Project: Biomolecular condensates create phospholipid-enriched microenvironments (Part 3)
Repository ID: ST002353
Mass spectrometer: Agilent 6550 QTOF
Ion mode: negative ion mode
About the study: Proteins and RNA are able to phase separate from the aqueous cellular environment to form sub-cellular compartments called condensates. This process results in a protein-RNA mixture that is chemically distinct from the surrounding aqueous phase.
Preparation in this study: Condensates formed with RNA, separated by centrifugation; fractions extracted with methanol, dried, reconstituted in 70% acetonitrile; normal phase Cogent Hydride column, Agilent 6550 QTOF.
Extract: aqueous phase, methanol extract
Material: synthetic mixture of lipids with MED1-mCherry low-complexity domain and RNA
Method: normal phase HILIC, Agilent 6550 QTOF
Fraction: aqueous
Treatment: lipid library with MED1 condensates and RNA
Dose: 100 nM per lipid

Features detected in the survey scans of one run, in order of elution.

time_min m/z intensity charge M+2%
18.74 267.123 5.1e3 - -
18.76 101.061 3.6e4 - -
18.76 251.093 2.7e4 - -
18.76 391.908 7.5e3 - -
18.76 1035.993 5.3e3 - -
18.76 337.235 5.2e3 - -
18.78 181.087 8.2e3 - -
18.78 249.972 6.6e3 - -
18.78 373.062 6.0e3 - -
18.78 280.960 5.8e3 - -
18.79 136.992 1.9e4 - -
18.79 354.945 1.4e4 - -
18.79 171.139 1.0e4 - -
18.79 315.930 9.9e3 - -
18.79 415.108 7.9e3 - -
18.79 351.221 7.8e3 - -
18.79 115.077 7.1e3 - -
18.79 137.027 7.0e3 - -
18.79 182.987 6.4e3 - -
18.79 429.123 6.2e3 - -
18.79 151.077 4.9e3 - -
18.81 157.001 2.0e4 - -
18.81 118.993 9.7e3 - -
18.81 329.029 6.7e3 - -
18.81 430.835 5.8e3 - -
18.81 254.908 5.7e3 - -
18.81 269.101 5.5e3 - -
18.83 68.996 2.3e4 - -
18.83 367.212 1.5e4 - -
18.83 157.123 1.2e4 - -
18.83 360.046 7.3e3 - -
18.83 328.944 5.1e3 - -
18.83 300.928 5.1e3 - -
18.84 131.035 3.8e4 - -
18.84 314.928 2.7e4 - -
18.84 235.953 2.5e4 - -
18.84 194.989 1.5e4 - -
18.84 437.022 7.0e3 - -
18.84 169.964 5.5e3 - -
18.84 365.236 5.3e3 - -
